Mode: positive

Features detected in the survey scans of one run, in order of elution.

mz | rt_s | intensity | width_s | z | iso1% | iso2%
638.243 | 990 | 9.1e0 | 3 | - | - | -
551.526 | 991 | 1.9e1 | 7 | - | - | -
678.692 | 991 | 1.7e1 | 11 | - | - | -
588.555 | 991 | 1.7e1 | 5 | - | - | -
639.667 | 991 | 1.1e1 | 7 | - | - | -
716.703 | 991 | 1.1e1 | 8 | - | - | -
511.496 | 991 | 7.8e0 | 5 | - | - | -
580.580 | 991 | 3.0e1 | 6 | - | - | -
610.629 | 991 | 1.7e1 | 4 | - | - | -
102.132 | 992 | 3.2e1 | 3 | - | - | -
620.607 | 992 | 2.8e1 | 8 | - | - | -
576.555 | 992 | 2.7e1 | 8 | - | - | -
143.960 | 992 | 2.5e1 | 7 | - | - | -
662.663 | 992 | 2.0e1 | 4 | - | - | -
664.664 | 992 | 1.9e1 | 4 | - | - | -
636.647 | 992 | 1.9e1 | 3 | - | - | -
675.657 | 992 | 1.6e1 | 4 | - | - | -
692.698 | 992 | 1.5e1 | 3 | - | - | -
656.621 | 992 | 1.3e1 | 4 | - | - | -
245.879 | 992 | 1.2e1 | 6 | - | - | -
751.550 | 992 | 9.8e0 | 6 | - | - | -
384.345 | 992 | 9.1e0 | 5 | - | - | -
383.311 | 992 | 7.1e0 | 3 | - | - | -
112.088 | 992 | 1.6e1 | 5 | - | - | -
186.983 | 992 | 1.5e1 | 5 | - | - | -
619.605 | 992 | 1.5e1 | 6 | - | - | -
511.520 | 992 | 1.2e1 | 4 | - | - | -
573.488 | 992 | 1.2e1 | 4 | - | - | -
591.561 | 993 | 1.8e1 | 6 | - | - | -
676.670 | 993 | 1.7e1 | 7 | - | - | -
599.509 | 993 | 7.1e0 | 5 | - | - | -
555.451 | 993 | 5.1e0 | 4 | - | - | -
578.561 | 993 | 2.5e1 | 4 | - | - | -
614.563 | 993 | 2.0e1 | 4 | - | - | -
102.078 | 993 | 1.4e1 | 4 | - | - | -
512.518 | 993 | 1.3e1 | 8 | - | - | -
704.706 | 993 | 1.3e1 | 8 | - | - | -
571.480 | 993 | 1.1e1 | 5 | - | - | -
443.338 | 993 | 1.0e1 | 5 | - | - | -
531.381 | 993 | 1.0e1 | 4 | - | - | -
173.083 | 993 | 9.1e0 | 6 | - | - | -
731.715 | 993 | 6.1e0 | 4 | - | - | -
146.986 | 994 | 3.5e1 | 3 | - | - | -
582.591 | 994 | 2.4e1 | 4 | - | - | -
139.996 | 994 | 2.4e1 | 5 | - | - | -
284.913 | 994 | 1.2e1 | 7 | - | - | -
609.611 | 994 | 2.1e1 | 7 | - | - | -
603.568 | 994 | 2.0e1 | 3 | - | - | -
575.522 | 994 | 2.0e1 | 4 | - | - | -
112.118 | 994 | 5.1e0 | 5 | - | - | -
554.565 | 995 | 2.6e1 | 5 | - | - | -
658.629 | 995 | 1.5e1 | 5 | - | - | -
570.507 | 995 | 1.0e1 | 4 | - | - | -
621.616 | 995 | 1.8e1 | 4 | - | - | -
579.566 | 995 | 1.7e1 | 5 | - | - | -
250.189 | 995 | 1.6e1 | 4 | - | - | -
140.997 | 996 | 2.2e1 | 9 | - | - | -
644.628 | 996 | 1.6e1 | 5 | - | - | -
545.495 | 996 | 1.3e1 | 3 | - | - | -
355.278 | 996 | 1.2e1 | 3 | - | - | -
622.638 | 996 | 2.9e1 | 10 | - | - | -
588.541 | 996 | 2.2e1 | 4 | - | - | -
591.576 | 996 | 1.6e1 | 4 | - | - | -
565.559 | 996 | 1.6e1 | 3 | - | - | -
570.597 | 996 | 1.5e1 | 3 | - | - | -
627.554 | 996 | 8.1e0 | 6 | - | - | -
577.540 | 997 | 2.0e1 | 4 | - | - | -
536.514 | 997 | 1.9e1 | 11 | - | - | -
170.101 | 997 | 1.6e1 | 7 | - | - | -
136.023 | 997 | 1.2e1 | 9 | - | - | -
217.110 | 998 | 2.1e1 | 5 | - | - | -
522.508 | 998 | 2.0e1 | 9 | - | - | -
470.473 | 998 | 1.0e1 | 3 | - | - | -
661.666 | 998 | 9.1e0 | 4 | - | - | -
113.013 | 998 | 5.1e0 | 6 | - | - | -
520.482 | 998 | 1.3e1 | 8 | - | - | -
631.597 | 998 | 1.1e1 | 5 | - | - | -
636.648 | 999 | 2.9e1 | 8 | - | - | -
618.592 | 999 | 1.9e1 | 5 | - | - | -
650.664 | 999 | 2.7e1 | 4 | - | - | -
139.993 | 999 | 2.1e1 | 8 | - | - | -
105.951 | 999 | 9.2e0 | 5 | - | - | -
415.285 | 1000 | 3.4e1 | 2 | - | - | -
102.088 | 1000 | 2.3e1 | 9 | - | - | -
639.663 | 1000 | 1.1e1 | 4 | - | - | -
700.686 | 1000 | 9.1e0 | 4 | - | - | -
670.628 | 1000 | 1.5e1 | 5 | - | - | -
642.591 | 1000 | 1.4e1 | 4 | - | - | -
596.616 | 1001 | 2.7e1 | 9 | - | - | -
399.309 | 1001 | 1.4e1 | 4 | - | - | -
359.248 | 1001 | 1.4e1 | 3 | - | - | -
511.491 | 1001 | 9.1e0 | 3 | - | - | -
552.561 | 1002 | 2.4e1 | 5 | - | - | -
443.333 | 1002 | 2.0e1 | 4 | - | - | -
508.489 | 1002 | 1.3e1 | 8 | - | - | -
525.521 | 1002 | 1.0e1 | 5 | - | - | -
112.016 | 1002 | 2.3e1 | 6 | - | - | -
550.526 | 1002 | 2.0e1 | 6 | - | - | -
647.630 | 1002 | 1.2e1 | 3 | - | - | -
331.206 | 1002 | 1.0e1 | 3 | - | - | -
157.087 | 1002 | 9.1e0 | 5 | - | - | -
608.619 | 1003 | 3.3e1 | 20 | - | - | -
406.327 | 1003 | 1.9e1 | 4 | - | - | -
649.657 | 1003 | 1.5e1 | 4 | - | - | -
540.556 | 1003 | 1.7e1 | 3 | - | - | -
621.618 | 1003 | 1.6e1 | 6 | - | - | -
615.558 | 1003 | 1.1e1 | 11 | - | - | -
600.557 | 1003 | 8.1e0 | 6 | - | - | -
215.129 | 1004 | 1.6e1 | 4 | - | - | -
548.512 | 1004 | 1.4e1 | 3 | - | - | -
587.534 | 1004 | 1.4e1 | 3 | - | - | -
656.604 | 1004 | 1.1e1 | 6 | - | - | -
171.148 | 1004 | 8.5e0 | 3 | - | - | -
927.253 | 1004 | 8.1e0 | 3 | - | - | -
111.518 | 1004 | 8.1e0 | 7 | - | - | -
566.564 | 1004 | 3.2e1 | 15 | - | - | -
650.654 | 1004 | 2.1e1 | 5 | - | - | -
554.576 | 1004 | 2.0e1 | 3 | - | - | -
595.607 | 1004 | 2.0e1 | 5 | - | - | -
103.955 | 1004 | 1.6e1 | 6 | - | - | -
658.641 | 1004 | 1.5e1 | 4 | - | - | -
547.513 | 1004 | 1.2e1 | 4 | - | - | -
545.483 | 1004 | 1.1e1 | 4 | - | - | -
507.450 | 1004 | 9.6e0 | 4 | - | - | -
534.501 | 1005 | 2.7e1 | 4 | - | - | -
506.474 | 1005 | 1.5e1 | 4 | - | - | -
147.935 | 1005 | 8.1e0 | 4 | - | - | -
158.962 | 1005 | 8.1e0 | 5 | - | - | -
550.537 | 1005 | 2.7e1 | 4 | - | - | -
662.663 | 1005 | 2.6e1 | 8 | - | - | -
359.229 | 1005 | 1.2e1 | 3 | - | - | -
585.509 | 1005 | 1.1e1 | 5 | - | - | -
250.184 | 1006 | 1.4e1 | 5 | - | - | -
170.096 | 1006 | 1.1e1 | 4 | - | - | -
592.582 | 1006 | 3.5e1 | 13 | - | - | -
628.555 | 1006 | 1.4e1 | 4 | - | - | -
139.990 | 1007 | 1.1e1 | 6 | - | - | -
539.542 | 1007 | 1.6e1 | 4 | - | - | -
620.607 | 1008 | 3.5e1 | 3 | - | - | -
551.531 | 1008 | 1.7e1 | 6 | - | - | -
182.194 | 1008 | 3.1e1 | 18 | - | - | -
537.161 | 1008 | 3.0e1 | 4 | - | - | -
596.617 | 1008 | 2.9e1 | 10 | - | - | -
562.531 | 1008 | 2.7e1 | 7 | - | - | -
217.107 | 1008 | 2.1e1 | 7 | - | - | -
512.516 | 1009 | 1.6e1 | 5 | - | - | -
568.584 | 1009 | 2.9e1 | 7 | - | - | -
595.601 | 1009 | 2.1e1 | 6 | - | - | -
157.084 | 1009 | 1.3e1 | 3 | - | - | -
659.630 | 1009 | 1.3e1 | 4 | - | - | -
143.961 | 1009 | 8.6e0 | 5 | - | - | -
651.569 | 1009 | 8.1e0 | 7 | - | - | -
588.559 | 1010 | 1.8e1 | 3 | - | - | -
149.022 | 1010 | 1.8e1 | 6 | - | - | -
567.577 | 1010 | 1.5e1 | 5 | - | - | -
250.180 | 1010 | 1.3e1 | 3 | - | - | -
701.691 | 1010 | 7.1e0 | 6 | - | - | -
804.559 | 1010 | 7.1e0 | 3 | - | - | -
576.553 | 1010 | 2.7e1 | 6 | - | - | -
618.591 | 1010 | 2.0e1 | 4 | - | - | -
651.656 | 1010 | 1.8e1 | 6 | - | - | -
662.635 | 1010 | 1.6e1 | 5 | - | - | -
648.652 | 1011 | 2.7e1 | 3 | - | - | -
564.544 | 1011 | 2.5e1 | 4 | - | - | -
521.492 | 1011 | 1.8e1 | 4 | - | - | -
539.534 | 1011 | 1.7e1 | 3 | - | - | -
136.024 | 1011 | 1.4e1 | 6 | - | - | -
556.575 | 1011 | 1.2e1 | 4 | - | - | -
124.092 | 1011 | 9.3e0 | 5 | - | - | -
611.658 | 1011 | 9.2e0 | 4 | - | - | -
682.649 | 1011 | 6.1e0 | 5 | - | - | -
147.935 | 1011 | 6.1e0 | 4 | - | - | -
633.618 | 1012 | 1.5e1 | 4 | - | - | -
493.446 | 1012 | 1.1e1 | 3 | - | - | -
552.564 | 1012 | 2.7e1 | 8 | - | - | -
616.583 | 1012 | 2.5e1 | 12 | - | - | -
652.636 | 1012 | 2.1e1 | 3 | - | - | -
574.532 | 1012 | 1.9e1 | 6 | - | - | -
523.501 | 1012 | 1.1e1 | 4 | - | - | -
171.150 | 1012 | 9.1e0 | 3 | - | - | -
580.576 | 1013 | 2.9e1 | 6 | - | - | -
536.518 | 1013 | 2.3e1 | 9 | - | - | -
677.665 | 1013 | 1.2e1 | 8 | - | - | -
105.955 | 1013 | 1.1e1 | 8 | - | - | -
146.987 | 1013 | 3.4e1 | 4 | - | - | -
634.644 | 1013 | 2.8e1 | 8 | - | - | -
540.538 | 1014 | 2.6e1 | 2 | - | - | -
443.338 | 1014 | 2.2e1 | 10 | - | - | -
603.567 | 1014 | 1.9e1 | 4 | - | - | -
535.503 | 1014 | 1.3e1 | 4 | - | - | -
139.991 | 1014 | 8.1e0 | 5 | - | - | -
190.906 | 1014 | 6.1e0 | 3 | - | - | -
588.549 | 1014 | 2.5e1 | 7 | - | - | -
537.523 | 1014 | 1.6e1 | 6 | - | - | -
586.523 | 1014 | 1.4e1 | 4 | - | - | -
568.584 | 1015 | 3.0e1 | 5 | - | - | -
512.533 | 1015 | 2.1e1 | 7 | - | - | -
563.535 | 1015 | 2.0e1 | 11 | - | - | -
597.610 | 1015 | 1.8e1 | 6 | - | - | -
665.669 | 1015 | 1.7e1 | 5 | - | - | -
